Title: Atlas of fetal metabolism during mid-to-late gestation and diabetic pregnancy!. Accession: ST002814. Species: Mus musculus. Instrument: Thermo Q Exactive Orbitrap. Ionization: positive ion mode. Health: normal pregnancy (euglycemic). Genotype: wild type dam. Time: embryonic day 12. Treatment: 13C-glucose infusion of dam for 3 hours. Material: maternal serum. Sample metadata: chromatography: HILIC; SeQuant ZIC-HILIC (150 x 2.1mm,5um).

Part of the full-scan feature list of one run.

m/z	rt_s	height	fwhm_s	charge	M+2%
221.0734	1055	3.7e3	29	-	-
226.9036	1059	1.1e4	72	-	-
148.9559	1059	6.8e3	14	-	-
202.8853	1059	4.5e3	25	-	-
128.9533	1063	3.6e5	86	1	-
168.9456	1063	2.6e5	72	-	-
234.9170	1063	9.1e4	50	-	-
296.9170	1063	5.3e4	50	-	-
318.8990	1063	3.5e4	50	-	-
380.8988	1063	2.4e4	43	-	-
484.8935	1063	1.8e4	50	-	-
486.8630	1063	7.4e3	25	-	-
464.8811	1063	6.1e3	32	-	-
366.8668	1063	4.9e3	18	-	-
141.0655	1063	3.5e3	29	-	-
140.9711	1066	5.2e4	300	-	-
274.9351	1066	2.7e4	65	-	-
206.9428	1066	2.7e4	72	-	-
362.8963	1066	2.4e4	140	-	-
358.9170	1066	1.8e4	43	-	-
228.9502	1066	1.7e4	179	-	-
250.9322	1066	1.5e4	72	-	-
526.8809	1066	1.1e4	32	-	-
328.9088	1066	1.0e4	90	-	-
362.0217	1066	9.7e3	86	-	-
212.9351	1066	7.4e3	54	-	-
300.9092	1066	6.6e3	168	-	-
402.0142	1066	6.6e3	61	-	-
204.9223	1066	6.5e3	90	-	-
490.8684	1066	5.7e3	54	-	-
225.9664	1066	5.5e3	58	-	-
450.8497	1066	5.5e3	25	-	-
164.9202	1066	4.7e3	82	-	-
266.8961	1066	4.7e3	36	-	-
512.8513	1066	4.6e3	22	-	-
548.8632	1066	4.4e3	18	-	-
240.9297	1066	4.2e3	22	-	-
218.9479	1070	3.6e4	306	-	-
180.9635	1070	1.8e4	72	-	-
186.9114	1070	1.5e4	90	-	-
306.9271	1070	1.0e4	306	-	-
284.9192	1070	9.9e3	119	-	-
277.1980	1070	8.2e3	151	-	-
212.1385	1070	7.9e3	29	-	-
608.8377	1070	6.0e3	32	-	-
101.0711	1070	5.9e3	203	-	-
187.0958	1070	5.7e3	40	-	-
506.8450	1070	5.1e3	75	-	-
424.0216	1070	4.7e3	61	-	-
612.8092	1070	3.9e3	22	-	-
184.9608	1073	1.4e4	269	-	-
528.8266	1073	8.7e3	68	-	-
384.8787	1073	6.1e3	61	-	-
400.8550	1073	5.5e3	83	-	-
266.9216	1073	4.6e3	36	-	-
100.0395	1073	4.3e3	29	-	-
212.0615	1077	3.7e4	122	-	-
406.8859	1077	2.0e4	143	-	-
462.8552	1077	1.0e4	111	-	-
440.8733	1077	8.4e3	306	-	-
616.1739	1077	3.9e3	25	-	-
164.9296	1081	4.3e4	143	-	-
296.0503	1081	1.6e4	129	-	-
524.8555	1081	1.4e4	90	-	-
384.9039	1081	1.3e4	313	-	-
228.1952	1081	1.1e4	196	-	-
159.9952	1081	1.0e4	189	-	-
122.0269	1081	8.0e3	331	-	-
544.8018	1081	7.4e3	111	-	-
405.1978	1081	6.3e3	275	-	-
432.2362	1081	5.9e3	115	-	-
188.0268	1081	5.6e3	57	-	-
180.1013	1081	5.1e3	72	-	-
444.8448	1081	5.1e3	72	-	-
335.1562	1081	4.9e3	240	-	-
171.0879	1081	4.4e3	29	-	-
296.2571	1081	4.0e3	90	-	-
118.0906	1081	3.8e3	125	-	-
206.1019	1081	3.8e3	14	-	-
262.9371	1084	1.4e4	303	-	-
238.1790	1084	6.6e3	317	-	-
164.1358	1084	4.2e3	18	-	-
378.8727	1088	1.6e4	316	-	-
224.1276	1088	5.7e3	300	-	-
186.1232	1088	4.9e3	193	-	-
246.9222	1088	4.8e3	68	-	-
460.8197	1088	4.2e3	47	-	-
315.1482	1088	3.7e3	47	-	-
212.0116	1091	3.5e4	72	-	-
242.9061	1091	7.2e3	258	-	-
200.9501	1091	6.4e3	292	-	-
240.9177	1091	5.0e3	199	-	-
203.0714	1091	4.5e3	65	-	-
241.0849	1091	4.4e3	64	-	-
159.1014	1091	4.4e3	32	-	-
108.0809	1091	4.0e3	29	-	-
118.0611	1095	1.2e4	40	-	-
156.0763	1095	1.2e4	345	-	-
200.1639	1095	4.2e3	115	-	-
138.0659	1095	4.0e3	61	-	-
288.1945	1095	3.9e3	100	-	-
232.1173	1095	3.5e3	43	-	-
266.9137	1099	6.4e3	94	-	-
198.1484	1099	5.2e3	172	-	-
142.9382	1099	4.8e3	125	-	-
142.9477	1102	5.3e4	313	-	-
296.9248	1102	4.4e4	313	-	-
212.1268	1102	3.4e4	32	-	-
212.1784	1102	2.5e4	29	-	-
203.0521	1102	1.0e4	282	-	-
476.8504	1102	6.4e3	281	-	-
172.1690	1102	4.7e3	262	-	-
151.0862	1102	4.5e3	90	-	-
212.0141	1106	3.2e4	22	-	-
126.0523	1106	2.0e4	309	-	-
284.2935	1106	4.8e3	32	-	-
162.0701	1109	1.4e4	317	-	-
522.8212	1109	6.4e3	220	-	-
235.1165	1109	5.5e3	310	-	-
340.9144	1113	3.3e4	313	-	-
202.0680	1113	3.2e4	309	-	-
422.8625	1113	2.4e4	303	-	-
141.1130	1113	1.2e4	338	-	-
236.9975	1113	5.9e3	251	-	-
376.8902	1113	5.2e3	61	-	-
244.9323	1113	4.7e3	230	-	-
100.0395	1113	3.9e3	54	-	-
91.0539	1113	3.7e3	50	-	-
220.9244	1117	1.2e4	309	-	-
183.1374	1117	4.5e3	101	-	-
458.8839	1120	1.1e4	306	-	-
322.9086	1120	5.7e3	68	-	-
89.0712	1120	5.5e3	321	-	-
118.0724	1120	5.4e3	314	-	-
221.0732	1120	3.9e3	61	-	-
208.0886	1120	3.9e3	43	-	-
198.1229	1124	4.2e3	54	-	-
212.0101	1127	2.6e4	32	-	-
111.1169	1127	4.2e3	101	-	-
212.0497	1131	7.7e3	32	-	-
150.0262	1131	4.6e3	104	-	-
129.1271	1131	3.8e3	22	-	-
125.0959	1131	3.5e3	61	-	-
187.1071	1134	3.9e3	89	-	-
212.0734	1138	1.1e4	43	-	-
189.1226	1142	4.4e3	164	-	-
117.0909	1145	4.2e3	43	-	-
206.1019	1145	3.8e3	29	-	-
338.8932	1149	6.7e3	281	-	-
290.9168	1149	4.4e3	191	-	-
143.0392	1152	1.6e5	327	-	-
212.1279	1152	4.3e4	103	-	-
120.0235	1152	1.7e4	351	-	-
212.1081	1152	1.1e4	108	-	-
161.0917	1152	4.3e3	65	-	-
180.1013	1152	4.0e3	29	-	-
438.8381	1156	1.6e4	316	-	-
136.1045	1156	5.2e3	127	-	-
284.2935	1156	4.5e3	40	-	-
118.0524	1156	4.1e3	26	-	-
161.0496	1156	4.1e3	50	-	-
173.0804	1160	7.3e3	334	-	-
297.9247	1160	5.0e3	143	-	-
216.1226	1160	4.7e3	313	-	-
244.2259	1160	4.4e3	40	-	-
322.9032	1160	4.3e3	92	-	-
216.1590	1160	4.2e3	50	-	-
150.1202	1160	4.1e3	47	-	-
279.0921	1160	3.9e3	32	-	-
219.9820	1163	5.4e4	309	-	-
175.9894	1163	4.7e3	57	-	-
445.1632	1163	4.4e3	65	-	-
183.1374	1163	4.4e3	25	-	-
198.1228	1163	4.1e3	40	-	-
468.8528	1163	3.7e3	36	-	-
212.1739	1167	3.0e4	18	-	-
193.1429	1167	4.0e3	14	-	-
280.8978	1170	5.5e3	252	-	-
300.2002	1170	4.7e3	213	-	-
278.9268	1174	9.1e3	299	-	-
280.9826	1174	7.6e3	284	-	-
212.0686	1174	7.5e3	39	-	-
212.1185	1174	7.1e3	90	-	-
298.9581	1174	5.8e3	256	-	-
460.8601	1174	4.7e3	107	-	-
212.0102	1178	2.8e4	32	-	-
144.0425	1178	6.8e3	314	-	-
137.0957	1178	3.9e3	18	-	-
212.1360	1181	1.2e4	39	-	-
462.8807	1181	7.3e3	299	-	-
134.0806	1181	5.4e3	306	-	-
154.0857	1181	4.1e3	32	-	-
376.9005	1181	4.1e3	21	-	-
538.8372	1184	1.4e4	277	-	-
656.8063	1184	5.0e3	260	-	-
359.9166	1184	4.3e3	54	-	-
418.8914	1188	4.6e4	308	-	-
572.8242	1188	7.5e3	267	-	-
198.0159	1188	6.4e3	245	-	-
312.8987	1188	6.3e3	306	-	-
187.0957	1188	5.4e3	263	-	-
421.3201	1188	5.3e3	331	-	-
285.1988	1188	4.6e3	75	-	-
180.1013	1188	4.5e3	28	-	-
161.0497	1188	4.4e3	42	-	-
241.0849	1188	3.9e3	35	-	-
212.1765	1199	4.4e4	107	-	-
137.0805	1199	6.0e3	334	-	-
171.1724	1199	5.9e3	18	-	-
118.1202	1199	5.8e3	193	-	-
195.9823	1202	5.4e4	309	-	-
218.9355	1202	4.9e3	257	-	-
294.0239	1206	1.3e4	273	-	-
196.1173	1206	4.6e3	175	-	-
412.8859	1206	3.9e3	53	-	-
198.0003	1209	5.2e4	299	-	-
297.9589	1209	4.9e4	312	-	-
300.9218	1209	2.2e4	302	-	-
437.8941	1209	7.0e3	263	-	-
690.7932	1209	5.6e3	256	-	-
118.1001	1209	5.6e3	164	-	-
133.0968	1209	5.3e3	191	-	-
178.9557	1209	4.3e3	184	-	-
484.8930	1209	3.6e3	25	-	-
374.9018	1213	5.4e4	309	1	-
212.0592	1213	4.1e4	46	-	-
274.9429	1213	3.2e4	302	-	-
275.9423	1213	1.3e4	302	-	-
275.9769	1213	8.3e3	284	-	-
316.9899	1213	7.3e3	288	-	-
226.0969	1213	5.8e3	313	-	-
313.9325	1213	5.1e3	198	-	-
221.9788	1213	4.4e3	110	-	-
163.0289	1216	2.3e4	327	-	-
454.8670	1216	8.5e3	288	-	-
376.9369	1216	4.3e3	151	-	-
256.9825	1220	1.3e4	284	-	-
199.0135	1220	4.3e3	45	-	-
125.0959	1220	4.2e3	49	-	-
216.1590	1220	3.4e3	25	-	-
212.1159	1223	1.1e4	18	-	-
212.0699	1223	8.7e3	63	-	-
102.0131	1223	8.1e3	324	-	-
176.9610	1223	4.3e3	87	-	-
378.8990	1227	3.5e4	290	-	-
434.8655	1227	9.1e3	309	-	-
223.9791	1227	7.2e3	288	-	-
415.9121	1227	5.0e3	73	-	-
322.9088	1227	4.8e3	21	-	-
471.8816	1234	8.3e3	241	-	-
101.0598	1234	4.2e3	74	-	-
276.9898	1234	4.1e3	24	-	-
135.0801	1237	5.6e3	334	-	-
171.0880	1237	5.1e3	24	-	-
189.1227	1237	4.3e3	87	-	-
91.0540	1237	3.9e3	49	-	-
212.0531	1241	1.5e4	66	-	-
244.1168	1241	6.6e3	324	-	-
232.1174	1241	3.7e3	28	-	-
373.9436	1244	2.4e4	262	-	-
212.1358	1244	1.2e4	93	-	-
117.1386	1244	4.5e3	31	-	-
362.0216	1244	4.4e3	31	-	-
161.0918	1244	4.0e3	28	-	-
155.1425	1244	3.8e3	52	-	-
375.9357	1248	3.0e4	311	-	-
229.1535	1248	7.3e3	317	-	-
356.8880	1248	6.8e3	310	-	-
355.9448	1248	6.4e3	249	-	-
585.9888	1248	6.2e3	266	-	-
516.8553	1248	5.7e3	220	-	-
552.8331	1248	5.1e3	192	-	-
176.1275	1248	4.4e3	21	-	-
240.1699	1248	4.3e3	66	-	-
274.9930	1251	4.8e4	276	-	-
212.0616	1251	3.9e4	56	-	-
222.9454	1251	1.3e4	313	-	-
289.9328	1251	8.9e3	316	-	-
394.9666	1251	5.0e3	245	-	-
159.1013	1251	4.9e3	176	-	-
108.0808	1251	4.8e3	176	-	-
390.0111	1251	4.2e3	28	-	-
145.0184	1255	2.2e4	361	-	-
308.0897	1255	7.1e3	292	-	-
118.1000	1255	4.8e3	35	-	-
252.9770	1255	4.8e3	112	-	-
185.0917	1255	4.1e3	45	-	-
294.0548	1255	4.0e3	38	-	-
131.1064	1255	4.0e3	66	-	-
171.1200	1255	3.8e3	62	-	-
212.1256	1258	3.9e4	62	-	-
271.1422	1258	1.3e4	45	-	-
171.1717	1258	6.6e3	100	-	-
111.0805	1258	5.8e3	327	-	-
196.1172	1258	4.7e3	24	-	-
359.9167	1258	3.9e3	69	-	-
450.0086	1261	1.1e4	270	-	-
137.0957	1261	3.9e3	35	-	-
196.9663	1265	2.0e4	309	-	-
212.0806	1265	1.4e4	336	-	-
215.0154	1265	1.2e4	288	-	-
313.9536	1265	9.5e3	270	-	-
390.8754	1265	9.2e3	309	-	-
367.9098	1265	7.4e3	284	-	-
199.9970	1265	5.7e3	256	-	-
290.2676	1265	5.2e3	111	-	-
175.9894	1265	5.1e3	86	-	-
110.0601	1265	4.8e3	212	-	-
663.9653	1265	4.4e3	56	-	-
154.0857	1265	3.9e3	24	-	-
178.9681	1268	2.2e4	291	-	-
275.9556	1268	7.7e3	288	-	-
150.1201	1268	4.6e3	128	-	-
272.0319	1268	4.5e3	77	-	-
164.1358	1268	4.3e3	76	-	-
279.0920	1268	4.2e3	35	-	-
257.9663	1272	1.1e4	284	-	-
240.0470	1272	9.7e3	292	-	-
200.1830	1272	6.4e3	341	-	-
460.8601	1272	4.4e3	66	-	-
212.0640	1275	2.9e4	42	-	-
102.0551	1275	2.5e4	392	-	-
235.9768	1275	8.0e3	291	-	-
275.9923	1275	5.4e3	234	-	-
355.9080	1275	5.1e3	245	-	-
295.9659	1275	4.1e3	28	-	-
88.0581	1275	3.9e3	52	-	-
91.0540	1275	3.9e3	41	-	-
308.9984	1279	8.0e3	248	-	-
466.9262	1279	5.2e3	115	-	-
116.1069	1279	4.5e3	306	-	-
179.1060	1279	4.0e3	21	-	-
274.9584	1282	1.2e4	298	-	-
191.1099	1286	6.2e3	317	-	-
322.9091	1286	4.9e3	35	-	-
212.0776	1289	9.6e3	131	-	-
148.0963	1289	6.1e3	331	-	-
257.1523	1293	6.6e4	315	-	-
171.0880	1293	6.3e3	73	-	-
188.1750	1296	1.1e4	104	-	-
127.1116	1296	5.1e3	59	-	-
415.9121	1296	5.0e3	62	-	-
445.1630	1296	4.2e3	45	-	-
205.1176	1296	4.1e3	62	-	-
390.0110	1296	4.1e3	28	-	-
212.1297	1299	3.9e4	38	-	-
212.1049	1299	3.2e4	265	-	-
118.0055	1299	7.5e3	306	-	-
101.0598	1299	4.6e3	103	-	-
101.0711	1299	4.6e3	69	-	-
262.1227	1299	4.4e3	62	-	-
212.1381	1303	1.3e4	72	-	-
212.0522	1303	1.2e4	62	-	-
419.8909	1303	7.5e3	302	-	-
462.8552	1303	4.8e3	28	-	-
161.0955	1303	3.9e3	38	-	-
212.1177	1306	8.2e3	79	-	-
260.9421	1306	7.8e3	238	-	-
554.8111	1306	6.3e3	231	-	-
379.8983	1306	5.8e3	237	-	-
447.3450	1306	5.5e3	338	-	-
145.0490	1306	4.7e3	198	-	-
118.0522	1306	4.6e3	69	-	-
213.1839	1306	4.4e3	41	-	-
161.0496	1306	4.4e3	31	-	-
100.0394	1306	4.2e3	14	-	-
158.9215	1306	4.1e3	28	-	-
225.1218	1306	4.0e3	45	-	-
197.0163	1310	1.2e5	298	-	-
212.0605	1310	4.6e4	93	-	-
212.1049	1310	3.5e4	106	-	-
251.9924	1310	7.3e3	245	-	-
114.0549	1310	6.7e3	341	-	-
347.9646	1310	6.7e3	219	-	-
81.0174	1310	6.3e3	338	-	-
201.1229	1310	5.7e3	334	-	-
187.1321	1310	5.6e3	268	-	-
112.0757	1310	5.3e3	331	-	-
188.0913	1310	5.1e3	261	-	-
198.1229	1310	4.3e3	69	-	-
251.9772	1313	3.9e4	276	-	-
212.1027	1313	2.7e4	318	-	-
136.1045	1313	6.4e3	86	-	-
198.9426	1313	6.1e3	237	-	-
145.0967	1313	6.1e3	334	-	-
258.1558	1313	5.8e3	252	-	-
210.0606	1313	5.7e3	216	-	-
380.8961	1313	5.0e3	45	-	-
152.1146	1313	4.4e3	31	-	-
300.2001	1313	4.4e3	35	-	-
171.0532	1317	4.3e3	55	-	-
221.9788	1317	4.2e3	42	-	-
351.9359	1320	7.3e4	287	-	-
352.9699	1320	1.1e4	248	-	-
347.9799	1320	9.9e3	241	-	-
253.9661	1320	5.8e3	213	-	-
150.0262	1320	5.2e3	162	-	-
299.9556	1320	4.9e3	239	-	-
196.1171	1320	4.9e3	55	-	-
285.1987	1320	4.9e3	55	-	-
